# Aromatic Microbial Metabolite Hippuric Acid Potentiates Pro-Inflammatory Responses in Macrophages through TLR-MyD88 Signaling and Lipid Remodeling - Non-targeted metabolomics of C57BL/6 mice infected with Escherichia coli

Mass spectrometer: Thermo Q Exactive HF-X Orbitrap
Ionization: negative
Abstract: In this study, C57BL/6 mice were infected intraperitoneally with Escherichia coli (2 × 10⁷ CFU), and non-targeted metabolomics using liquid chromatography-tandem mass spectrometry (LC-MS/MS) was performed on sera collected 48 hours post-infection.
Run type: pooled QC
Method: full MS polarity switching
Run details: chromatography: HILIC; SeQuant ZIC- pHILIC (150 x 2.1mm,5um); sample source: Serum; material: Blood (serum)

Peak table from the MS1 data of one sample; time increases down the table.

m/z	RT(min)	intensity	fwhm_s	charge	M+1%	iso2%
658.7753	15.89	6.6e5	22	-	-	-
711.7576	15.89	5.3e5	25	-	-	-
665.4406	15.89	4.7e5	6	-	-	-
660.7705	15.89	2.4e5	7	-	-	-
850.7079	15.89	2.2e5	12	-	-	-
115.0764	15.90	1.5e6	47	-	-	-
736.0837	15.90	4.9e5	6	-	-	-
228.9575	15.90	4.7e5	6	-	-	-
627.7879	15.90	3.8e5	24	-	-	-
797.7259	15.90	3.7e5	26	-	-	-
643.4490	15.90	3.4e5	15	-	-	-
714.0925	15.90	3.1e5	11	-	-	-
678.7705	15.92	3.9e5	17	-	-	-
749.4145	15.92	3.6e5	24	-	-	-
256.9179	15.92	3.0e5	12	-	-	-
630.1188	15.92	2.6e5	13	-	-	-
817.7214	15.92	2.1e5	10	-	-	-
236.9312	15.94	2.0e6	29	-	-	-
162.9546	15.94	2.7e5	9	-	-	-
135.0451	15.94	2.6e5	3	-	-	-
198.9429	15.96	2.1e5	10	-	-	-
890.7003	15.96	2.1e5	10	-	-	-
100.9880	15.98	4.2e5	7	-	-	-
122.9707	15.98	3.5e5	7	-	-	-
218.9206	16.00	4.1e6	28	-	-	-
499.8284	16.00	7.9e5	22	-	-	-
784.7355	16.00	4.3e5	8	-	-	-
873.3794	16.00	3.8e5	10	-	-	-
374.8698	16.00	3.1e5	10	-	-	-
309.8944	16.00	2.3e5	9	-	-	-
246.9300	16.00	2.3e5	7	-	-	-
364.8774	16.02	3.0e6	25	-	-	-
789.4052	16.02	1.1e6	9	-	-	-
78.9590	16.02	8.7e5	11	-	-	-
100.9839	16.02	6.7e5	8	-	-	-
700.7619	16.02	5.4e5	11	-	-	-
696.7708	16.02	5.1e5	12	-	-	-
122.9647	16.02	5.0e5	4	-	-	-
122.9705	16.02	3.7e5	21	-	-	-
719.7648	16.02	3.6e5	17	-	-	-
162.9666	16.02	3.6e5	18	-	-	-
430.8492	16.03	2.7e6	22	-	-	-
294.9123	16.03	6.4e5	19	-	-	-
767.4143	16.03	5.9e5	16	3	74	-
648.1186	16.03	4.2e5	19	-	-	-
270.9425	16.03	4.1e5	17	-	-	-
82.9741	16.03	3.6e5	8	-	-	-
427.3512	16.03	3.6e5	12	-	-	-
527.3305	16.03	3.3e5	15	-	-	-
336.8890	16.03	2.9e5	19	-	-	-
680.7702	16.03	2.9e5	16	-	-	-
790.0730	16.03	2.7e5	8	-	-	-
701.0960	16.03	2.4e5	11	-	-	-
895.3705	16.03	2.1e5	8	-	-	-
665.7799	16.05	4.0e6	16	1	18	-
368.3838	16.05	3.5e6	13	2	52	-
446.8461	16.05	2.5e6	15	-	-	-
479.8319	16.05	2.3e6	25	-	-	-
336.9004	16.05	2.1e6	17	-	-	-
378.8862	16.05	2.1e6	16	-	-	-
298.9056	16.05	1.8e6	25	-	-	-
162.9559	16.05	1.4e6	7	-	-	-
791.7406	16.05	1.2e6	13	-	-	-
642.7786	16.05	8.8e5	16	-	-	-
613.2992	16.05	8.1e5	13	-	-	-
605.7932	16.05	6.9e5	25	-	-	-
185.9713	16.05	5.8e5	18	-	-	-
633.2954	16.05	5.5e5	13	2	60	-
877.7084	16.05	5.5e5	18	-	-	-
166.9531	16.05	5.3e5	17	-	-	-
386.8595	16.05	5.3e5	20	-	-	-
454.3522	16.05	4.8e5	15	2	48	-
468.8409	16.05	4.4e5	15	-	-	-
68.0901	16.05	4.1e5	15	-	-	-
86.9724	16.05	3.9e5	15	-	-	-
764.7400	16.05	3.4e5	24	-	-	-
256.9121	16.05	3.1e5	12	-	-	-
334.9217	16.05	2.8e5	17	-	-	-
568.8330	16.05	2.5e5	13	-	-	-
612.7823	16.05	2.5e5	10	-	-	-
338.8980	16.05	2.4e5	6	-	-	-
632.7937	16.07	3.6e6	13	1	9	-
638.7792	16.07	1.2e6	21	-	-	-
654.7886	16.07	1.2e6	11	-	-	-
287.8995	16.07	1.0e6	19	-	-	-
560.3165	16.07	9.8e5	12	2	60	-
100.2191	16.07	8.7e5	15	-	-	-
754.0838	16.07	8.0e5	16	-	-	-
294.8931	16.07	7.7e5	13	-	-	-
844.7228	16.07	7.7e5	16	-	-	-
732.0928	16.07	5.5e5	20	-	-	-
100.9835	16.07	5.4e5	18	-	-	-
744.7438	16.07	5.3e5	8	-	-	-
462.8687	16.07	4.4e5	15	-	-	-
825.0612	16.07	4.1e5	7	-	-	-
683.7748	16.07	4.0e5	15	3	75	-
771.4046	16.07	4.0e5	20	-	-	-
806.7267	16.07	4.0e5	13	-	-	-
191.9502	16.07	3.8e5	16	-	-	-
394.3652	16.07	3.7e5	9	2	70	-
594.7965	16.07	3.7e5	9	-	-	-
67.2325	16.07	3.5e5	18	-	-	-
91.9716	16.07	3.3e5	16	-	-	-
162.9481	16.07	3.2e5	13	-	-	-
188.9183	16.07	2.8e5	20	-	-	-
655.2907	16.07	2.7e5	9	-	-	-
100.0016	16.07	2.5e5	19	-	-	-
85.9859	16.07	2.5e5	25	-	-	-
68.0906	16.07	2.3e5	17	-	-	-
453.8504	16.09	3.6e6	16	1	6	-
426.8496	16.09	2.9e6	19	-	-	-
738.7585	16.09	1.8e6	15	-	-	-
930.6916	16.09	1.7e6	16	1	13	-
470.8418	16.09	1.6e6	21	-	-	-
771.7446	16.09	1.6e6	17	-	-	-
585.7967	16.09	1.1e6	24	-	-	-
666.2817	16.09	1.0e6	8	2	72	-
188.9441	16.09	8.4e5	18	-	-	-
124.9717	16.09	8.2e5	19	-	-	-
552.8109	16.09	7.9e5	22	-	-	-
686.2774	16.09	6.5e5	18	2	78	-
256.9268	16.09	6.3e5	16	-	-	-
315.4016	16.09	5.5e5	9	-	-	-
897.7054	16.09	5.4e5	9	-	-	-
102.9898	16.09	5.4e5	26	-	-	-
739.2600	16.09	4.8e5	18	-	-	-
802.7385	16.09	4.6e5	11	-	-	-
838.0571	16.09	4.5e5	11	-	-	-
792.2427	16.09	3.8e5	10	-	-	-
362.8913	16.09	3.8e5	18	-	-	-
164.9780	16.09	3.6e5	19	-	-	-
817.3997	16.09	2.8e5	9	-	-	-
185.9760	16.09	2.7e5	16	-	-	-
110.2174	16.09	2.6e5	13	-	-	-
91.9724	16.09	2.6e5	18	-	-	-
153.2009	16.09	2.5e5	12	-	-	-
85.0295	16.09	2.5e5	10	-	-	-
126.7107	16.09	2.5e5	10	-	-	-
382.8728	16.09	2.5e5	8	-	-	-
188.9243	16.09	2.3e5	15	-	-	-
685.7760	16.11	3.3e6	15	1	15	-
373.8675	16.11	2.9e6	18	-	-	-
202.9526	16.11	2.7e6	17	-	-	-
124.0014	16.11	2.2e6	25	-	-	-
295.4053	16.11	1.9e6	13	-	-	-
246.9423	16.11	1.2e6	18	-	-	-
420.8644	16.11	1.0e6	11	-	-	-
683.4407	16.11	1.0e6	15	-	-	-
83.7258	16.11	7.8e5	17	-	-	-
303.9090	16.11	7.7e5	12	-	-	-
719.2637	16.11	7.6e5	11	-	-	-
508.8367	16.11	7.1e5	15	-	-	-
590.8154	16.11	5.9e5	15	-	-	-
652.7900	16.11	5.9e5	16	-	-	-
532.8141	16.11	5.7e5	25	-	-	-
150.9624	16.11	5.0e5	19	-	-	-
204.9706	16.11	4.7e5	18	-	-	-
772.2460	16.11	4.3e5	13	-	-	-
67.2319	16.11	4.1e5	17	-	-	-
82.9745	16.11	3.9e5	11	-	-	-
431.8682	16.11	3.8e5	11	-	-	-
186.9722	16.11	3.7e5	20	-	-	-
864.7187	16.11	3.2e5	6	-	-	-
180.9262	16.11	3.2e5	17	-	-	-
408.8674	16.11	3.0e5	20	-	-	-
579.8245	16.11	2.8e5	6	-	-	-
447.3478	16.11	2.6e5	20	-	-	-
188.9602	16.11	2.4e5	19	-	-	-
99.0429	16.11	2.4e5	10	-	-	-
401.3697	16.13	3.6e6	13	-	-	-
356.9041	16.13	2.9e6	18	-	-	-
324.8849	16.13	2.6e6	23	-	-	-
526.8289	16.13	2.4e6	13	-	-	-
164.9642	16.13	2.0e6	17	-	-	-
536.8139	16.13	1.8e6	20	-	-	-
441.8640	16.13	1.7e6	15	-	-	-
521.8232	16.13	1.0e6	26	-	-	-
100.2181	16.13	9.8e5	16	-	-	-
83.7250	16.13	9.7e5	17	-	-	-
280.9210	16.13	9.7e5	29	-	-	-
73.7268	16.13	9.6e5	17	-	-	-
73.7275	16.13	8.3e5	17	-	-	-
580.3131	16.13	7.9e5	17	2	79	-
389.8773	16.13	7.3e5	16	-	-	-
400.8835	16.13	6.9e5	17	-	-	-
342.8954	16.13	4.9e5	19	-	-	-
601.8061	16.13	4.7e5	12	-	-	-
167.9913	16.13	3.8e5	23	-	-	-
310.9350	16.13	3.7e5	15	-	-	-
86.9733	16.13	3.4e5	15	-	-	-
404.8697	16.13	3.2e5	21	-	-	-
826.7307	16.13	3.2e5	13	-	-	-
754.4179	16.13	2.9e5	16	-	-	-
480.3340	16.13	2.2e5	8	-	-	-
81.0151	16.13	2.2e5	17	-	-	-
393.8637	16.15	3.2e6	18	-	-	-
340.8814	16.15	2.2e6	19	-	-	-
320.8854	16.15	1.6e6	19	-	-	-
162.9562	16.15	1.3e6	16	-	-	-
507.8357	16.15	1.3e6	13	-	-	-
400.8521	16.15	7.7e5	18	-	-	-
190.9549	16.15	6.8e5	19	-	-	-
302.9030	16.15	5.4e5	26	-	-	-
908.7072	16.15	4.3e5	15	-	-	-
376.9068	16.15	3.6e5	13	-	-	-
860.0478	16.15	3.3e5	19	-	-	-
110.2163	16.15	3.1e5	16	-	-	-
208.9541	16.15	3.0e5	19	-	-	-
427.8516	16.15	2.7e5	12	-	-	-
163.9940	16.15	2.6e5	13	-	-	-
261.9178	16.15	2.5e5	11	-	-	-
163.9633	16.17	1.9e6	19	-	-	-
250.9398	16.17	1.3e6	19	-	-	-
442.8650	16.17	8.6e5	16	-	-	-
234.9173	16.17	5.7e5	20	-	-	-
296.9193	16.17	4.7e5	16	-	-	-
144.9786	16.17	3.7e5	10	-	-	-
280.8949	16.17	3.5e5	19	-	-	-
402.8835	16.17	2.8e5	15	-	-	-
416.8993	16.17	2.2e5	7	-	-	-
228.9388	16.18	1.2e6	13	-	-	-
188.9446	16.18	9.9e5	15	-	-	-
461.8374	16.18	4.8e5	10	-	-	-
84.9907	16.18	3.7e5	18	-	-	-
309.8943	16.18	3.5e5	6	-	-	-
256.9179	16.18	2.6e5	16	-	-	-
103.0277	16.18	2.4e5	9	-	-	-
134.9730	16.18	2.3e5	11	-	-	-
640.7809	16.20	4.9e5	9	-	-	-
674.2680	16.20	3.1e5	6	-	-	-
122.9563	16.20	2.7e5	21	-	-	-
593.7837	16.20	2.6e5	11	-	-	-
376.3709	16.20	2.5e5	12	-	-	-
178.9340	16.22	2.7e6	4	-	-	-
724.0866	16.22	3.0e5	10	-	-	-
408.8550	16.24	3.3e6	9	-	-	-
355.8729	16.24	3.3e6	10	1	9	-
91.0220	16.24	2.9e6	23	-	-	-
86.9747	16.24	2.1e6	19	-	-	-
620.7844	16.24	1.1e6	8	-	-	-
500.8247	16.24	5.8e5	10	-	-	-
840.7006	16.24	5.0e5	10	-	-	-
454.8327	16.24	4.8e5	8	-	-	-
372.8779	16.24	3.7e5	9	-	-	-
356.3746	16.24	3.6e5	8	-	-	-
746.7452	16.24	3.3e5	8	-	-	-
779.7312	16.24	3.2e5	9	-	-	-
534.8157	16.24	3.1e5	6	-	-	-
688.7643	16.24	2.4e5	6	-	-	-
529.8101	16.24	2.4e5	4	-	-	-
799.7266	16.24	2.1e5	8	-	-	-
456.8348	16.26	3.2e6	9	1	7	-
375.8691	16.26	2.1e6	10	1	20	-
522.8066	16.26	1.8e6	9	1	9	-
628.7716	16.26	1.3e6	9	1	15	-
587.7983	16.26	9.7e5	6	-	-	-
562.7992	16.26	9.7e5	10	-	-	-
673.7666	16.26	8.2e5	4	-	-	-
567.8020	16.26	7.0e5	9	-	-	-
734.7363	16.26	6.6e5	7	-	-	-
693.7628	16.26	6.4e5	8	-	-	-
434.8364	16.26	6.1e5	9	2	29	-
302.8907	16.26	5.9e5	9	-	-	-
401.8509	16.26	5.3e5	7	-	-	-
726.7491	16.26	5.0e5	6	-	-	-
487.8188	16.26	4.6e5	7	-	-	-
381.8546	16.26	4.3e5	8	-	-	-
486.8159	16.26	4.0e5	7	-	-	-
648.7677	16.26	3.9e5	6	-	-	-
409.3569	16.26	3.4e5	9	-	-	-
469.8241	16.26	3.3e5	8	-	-	-
328.8881	16.26	3.1e5	8	-	-	-
662.7757	16.26	3.1e5	8	-	-	-
754.7332	16.26	2.5e5	8	-	-	-
946.6641	16.26	2.4e5	7	-	-	-
144.9787	16.26	2.2e5	6	-	-	-
288.8957	16.28	1.1e6	10	-	-	-
363.8599	16.28	8.4e5	7	-	-	-
284.8984	16.28	8.4e5	8	-	-	-
595.7855	16.28	6.4e5	4	-	-	-
446.8233	16.28	4.8e5	9	-	-	-
681.7532	16.28	3.8e5	8	-	-	-
575.7895	16.28	3.6e5	6	-	-	-
578.7732	16.28	2.9e5	9	-	-	-
409.8377	16.28	2.3e5	7	-	-	-
495.8062	16.28	2.2e5	7	-	-	-
95.9857	16.30	1.4e6	6	-	-	-
383.8561	16.30	5.6e5	8	-	-	-
552.7880	16.30	2.8e5	9	-	-	-
180.9321	16.30	2.8e5	10	-	-	-
856.6745	16.30	2.1e5	7	-	-	-
689.7402	16.30	2.1e5	6	-	-	-
601.7707	16.30	2.1e5	7	-	-	-
750.7092	16.30	2.1e5	5	-	-	-
538.7809	16.31	5.5e5	8	-	-	-
380.8515	16.31	5.2e5	11	-	-	-
100.9876	16.31	4.1e5	10	-	-	-
266.9138	16.31	4.0e5	10	-	-	-
603.7722	16.31	3.0e5	5	-	-	-
442.8238	16.31	3.0e5	8	-	-	-
462.8200	16.31	2.5e5	6	-	-	-
636.7583	16.31	2.2e5	6	-	-	-
477.8116	16.31	2.1e5	6	-	-	-
314.8796	16.31	2.1e5	10	-	-	-
366.8440	16.33	2.0e6	9	1	3	16
432.8159	16.33	1.8e6	8	-	-	-
274.8872	16.33	1.2e6	11	-	-	-
472.8085	16.33	7.6e5	9	-	-	-
424.8291	16.33	5.9e5	7	-	-	-
222.9239	16.33	4.7e5	10	-	-	-
340.8588	16.33	4.6e5	11	-	-	-
644.7452	16.33	3.5e5	8	-	-	-
503.7929	16.33	2.4e5	5	-	-	-
450.8111	16.33	2.2e5	7	-	-	-
485.7985	16.33	2.1e5	5	-	-	-
434.8137	16.33	2.1e5	7	-	-	-
212.9126	16.35	3.7e6	6	-	-	-
260.8798	16.35	3.5e6	10	-	-	-
326.8516	16.35	2.8e6	10	1	3	15
200.9419	16.35	1.7e6	11	-	-	-
154.9153	16.35	9.8e5	5	-	-	-
161.9574	16.35	8.9e5	12	-	-	-
156.9519	16.35	7.8e5	12	-	-	-
244.9316	16.35	5.6e5	11	-	-	-
304.8696	16.35	4.8e5	9	-	-	-
262.8778	16.35	4.4e5	10	-	-	-
554.7544	16.35	3.7e5	8	-	-	-
371.8466	16.35	3.5e5	7	-	-	-
660.7193	16.35	2.6e5	5	-	-	-
511.7794	16.35	2.3e5	5	-	-	-
417.8250	16.35	2.2e5	6	-	-	-
234.8945	16.37	1.3e6	12	-	-	-
448.7900	16.37	8.8e5	8	-	-	-
488.7827	16.37	3.9e5	8	-	-	-
396.8254	16.37	2.8e5	9	-	-	-
440.8031	16.37	2.7e5	5	-	-	-
462.7974	16.37	2.1e5	9	-	-	-
384.8163	16.37	2.0e5	11	-	-	-
72.9697	16.39	2.9e6	8	-	-	-
86.9747	16.39	2.0e6	8	-	-	-
198.9053	16.39	2.0e6	6	-	-	-
382.8181	16.39	9.9e5	8	-	-	-
570.7285	16.39	2.8e5	7	-	-	-
194.9081	16.39	2.7e5	12	-	-	-
183.9653	16.39	2.6e5	18	-	-	-
95.9857	16.41	3.2e6	8	-	-	-
162.9475	16.41	1.5e6	8	-	-	-
342.8254	16.41	1.4e6	11	-	-	-
296.8949	16.41	3.5e5	16	-	-	-
356.8328	16.41	3.1e5	25	-	-	-
282.8876	16.41	2.5e5	11	-	-	-
252.9052	16.41	2.4e5	14	-	-	-
344.8236	16.41	2.3e5	12	-	-	-
504.7569	16.41	2.1e5	9	-	-	-
78.9590	16.43	1.0e6	8	-	-	-
464.7638	16.43	6.0e5	9	-	-	-
278.8517	16.43	3.3e5	12	-	-	-
97.9838	16.43	2.1e5	14	-	-	-
198.9053	16.45	2.7e6	9	-	-	-
276.8536	16.45	1.6e6	14	-	-	-
398.7919	16.45	6.3e5	12	-	-	-
216.9158	16.45	4.2e5	13	-	-	-
141.9735	16.45	3.4e5	16	-	-	-
174.9520	16.45	2.9e5	10	-	-	-
177.9313	16.45	2.8e5	14	-	-	-
156.9135	16.45	2.4e5	12	-	-	-
520.7307	16.45	2.1e5	9	-	-	-
236.8612	16.47	3.5e6	11	1	3	20
84.0091	16.47	3.2e6	7	-	-	-
154.9154	16.47	1.9e6	11	-	-	-
87.0451	16.47	1.1e6	56	-	-	-
358.7995	16.47	8.7e5	13	-	-	-
260.9056	16.47	7.7e5	12	-	-	-
480.7378	16.47	5.0e5	13	-	-	-
292.8277	16.47	4.8e5	11	-	-	-
320.8434	16.47	4.7e5	12	-	-	-
161.9527	16.47	4.5e5	17	-	-	-
312.8689	16.47	4.3e5	17	-	-	-
200.9034	16.47	3.2e5	14	-	-	-
174.9521	16.47	3.0e5	20	-	-	-
360.7976	16.47	2.9e5	13	-	-	-
74.9678	16.47	2.5e5	17	-	-	-
250.8684	16.48	7.2e5	16	-	-	-
414.7660	16.48	4.3e5	11	-	-	-
336.8175	16.48	4.2e5	10	-	-	-
214.9107	16.48	3.9e5	18	-	-	-
119.0015	16.48	3.7e5	16	-	-	-
86.9747	16.52	2.2e6	23	-	-	-
374.7733	16.52	3.8e5	9	-	-	-
428.7730	16.52	2.9e5	14	-	-	-
496.7119	16.52	2.9e5	10	-	-	-
350.8245	16.52	2.5e5	14	-	-	-
115.0763	16.54	1.4e6	9	-	-	-
306.8349	16.54	3.1e5	14	-	-	-
494.7451	16.54	2.3e5	15	-	-	-
388.7806	16.54	2.2e5	9	-	-	-
121.0294	16.56	1.3e6	9	-	-	-
372.8066	16.56	3.6e5	17	-	-	-
138.0196	16.62	2.8e6	6	-	-	-
196.9386	16.62	2.4e6	6	-	-	-
